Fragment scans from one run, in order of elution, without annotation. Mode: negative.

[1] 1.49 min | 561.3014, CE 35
{"moz": [76.994, 85.079, 176.106, 285.999, 290.862, 293.007, 408.188, 441.514, 447.482], "h": [0.828, 0.829, 1.000, 0.796, 0.828, 0.778, 0.912, 0.828, 0.794]}

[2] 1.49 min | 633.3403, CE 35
{"moz": [79.001, 128.872, 204.779, 246.839, 280.096, 604.947], "h": [0.827, 0.770, 0.801, 1.000, 0.779, 0.958]}

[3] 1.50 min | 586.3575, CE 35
{"moz": [92.043, 98.998, 131.056, 146.908, 179.791, 216.842, 480.295, 540.353], "h": [0.234, 0.209, 0.251, 0.285, 0.247, 0.222, 0.670, 1.000]}

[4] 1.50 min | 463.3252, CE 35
{"moz": [113.004, 131.029, 161.202, 214.880, 223.101, 234.857], "h": [0.877, 0.867, 0.862, 1.000, 0.873, 0.858]}

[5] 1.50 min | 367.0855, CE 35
{"moz": [70.040, 102.874, 115.030, 223.079, 225.080, 323.097, 326.310], "h": [0.554, 0.518, 0.552, 1.000, 0.610, 0.804, 0.553]}

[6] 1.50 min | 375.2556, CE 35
{"moz": [71.091, 90.967, 101.859, 102.956, 231.907, 267.707], "h": [0.603, 0.725, 0.704, 1.000, 0.716, 0.644]}

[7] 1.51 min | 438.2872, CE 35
{"moz": [101.212, 107.051, 165.671, 173.408, 203.244, 226.147, 275.417, 288.597, 422.642], "h": [0.126, 0.137, 0.131, 1.000, 0.134, 0.135, 0.156, 0.146, 0.126]}

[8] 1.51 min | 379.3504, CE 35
{"moz": [78.972, 79.939, 83.023, 86.094, 174.955, 187.878, 324.348, 356.102], "h": [0.239, 0.262, 0.279, 0.290, 1.000, 0.228, 0.280, 0.287]}

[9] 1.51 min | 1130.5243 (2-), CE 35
{"moz": [173.401, 173.410, 213.195, 249.036, 372.122, 398.597, 407.135, 1474.494, 1621.392], "h": [0.459, 1.000, 0.215, 0.218, 0.238, 0.208, 0.253, 0.305, 0.313]}

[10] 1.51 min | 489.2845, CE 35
{"moz": [68.995, 78.018, 80.045, 112.985, 155.922, 318.934, 330.890, 407.272], "h": [0.276, 0.042, 0.036, 1.000, 0.037, 0.037, 0.045, 0.037]}

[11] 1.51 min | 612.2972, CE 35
{"moz": [94.108, 112.985, 184.174, 351.652, 449.393, 559.844], "h": [0.097, 1.000, 0.088, 0.095, 0.080, 0.097]}

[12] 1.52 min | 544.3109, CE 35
{"moz": [92.952, 166.892, 217.819, 383.234, 392.231, 481.298, 499.308], "h": [0.168, 0.167, 0.171, 0.165, 0.178, 0.594, 1.000]}

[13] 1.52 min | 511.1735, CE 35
{"moz": [203.077, 315.061, 333.072, 465.168], "h": [0.240, 0.297, 1.000, 0.623]}

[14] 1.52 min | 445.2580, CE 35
{"moz": [68.995, 112.985], "h": [0.361, 1.000]}

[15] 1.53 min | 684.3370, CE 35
{"moz": [112.985, 125.077, 184.953, 295.183, 388.758, 444.252, 562.176], "h": [1.000, 0.089, 0.084, 0.099, 0.099, 0.103, 0.091]}

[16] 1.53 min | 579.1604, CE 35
{"moz": [95.006, 112.985, 125.058, 290.788, 293.838, 514.394], "h": [0.128, 1.000, 0.128, 0.130, 0.124, 0.140]}

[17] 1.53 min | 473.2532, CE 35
{"moz": [68.995, 71.994, 82.069, 90.925, 112.985, 252.820, 347.084, 443.022], "h": [0.339, 0.040, 0.037, 0.040, 1.000, 0.037, 0.043, 0.041]}

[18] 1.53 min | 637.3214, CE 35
{"moz": [112.985, 174.184, 180.967, 254.046, 293.771, 308.748, 450.542, 614.540], "h": [1.000, 0.129, 0.121, 0.128, 0.122, 0.137, 0.122, 0.176]}

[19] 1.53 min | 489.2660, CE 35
{"moz": [68.995, 112.985], "h": [0.309, 1.000]}

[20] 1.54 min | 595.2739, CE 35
{"moz": [92.014, 94.007, 112.038, 112.985, 118.013, 208.781, 336.404, 394.389, 434.146, 509.185, 509.341], "h": [0.187, 0.187, 0.208, 1.000, 0.172, 0.202, 0.201, 0.191, 0.188, 0.200, 0.194]}

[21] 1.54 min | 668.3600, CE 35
{"moz": [112.985, 225.028, 318.292, 320.895, 364.887, 525.480, 561.307, 591.364], "h": [1.000, 0.238, 0.332, 0.233, 0.226, 0.249, 0.281, 0.251]}

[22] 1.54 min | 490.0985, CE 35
{"moz": [68.995, 70.049, 90.054, 112.985, 113.988, 190.997, 376.137], "h": [0.353, 0.058, 0.063, 1.000, 0.056, 0.053, 0.069]}

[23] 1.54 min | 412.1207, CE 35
{"moz": [68.995, 112.985], "h": [0.412, 1.000]}

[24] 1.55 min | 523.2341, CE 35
{"moz": [112.985, 125.128, 137.953, 183.020, 268.298, 382.050, 389.398, 392.861, 471.408, 489.218], "h": [1.000, 0.232, 0.213, 0.206, 0.245, 0.261, 0.214, 0.253, 0.237, 0.225]}

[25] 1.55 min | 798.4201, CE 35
{"moz": [98.080, 102.954, 112.985, 119.899, 125.152, 129.132, 167.792, 168.150, 218.767, 264.874, 499.407, 599.706], "h": [0.335, 0.549, 1.000, 0.479, 0.503, 0.447, 0.515, 0.728, 0.797, 0.603, 0.782, 0.704]}

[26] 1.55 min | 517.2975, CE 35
{"moz": [112.985, 113.988, 166.116, 192.179, 207.239, 409.799, 417.222], "h": [1.000, 0.063, 0.045, 0.047, 0.048, 0.053, 0.047]}

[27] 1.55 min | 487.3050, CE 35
{"moz": [68.995, 76.030, 99.122, 112.985, 168.193, 172.217, 198.249, 210.055, 219.799, 436.166], "h": [0.262, 0.051, 0.059, 1.000, 0.055, 0.050, 0.056, 0.050, 0.065, 0.052]}

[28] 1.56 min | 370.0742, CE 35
{"moz": [68.995, 112.985, 125.154, 125.159, 280.960], "h": [0.533, 1.000, 0.033, 0.035, 0.035]}

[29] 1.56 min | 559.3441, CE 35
{"moz": [112.985, 283.026, 296.817, 539.312, 552.849], "h": [1.000, 0.068, 0.072, 0.068, 0.070]}

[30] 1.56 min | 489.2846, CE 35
{"moz": [68.995, 112.985], "h": [0.341, 1.000]}

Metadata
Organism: Homo sapiens
Acquired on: Obitrap ID-X Tribrid
Material: tibial bone
Time: 790 days post-mortem
Method: HILIC, negative ESI, metabolomics
Decomposition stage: Skeletonised
Clinical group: deceased body donor
Dataset: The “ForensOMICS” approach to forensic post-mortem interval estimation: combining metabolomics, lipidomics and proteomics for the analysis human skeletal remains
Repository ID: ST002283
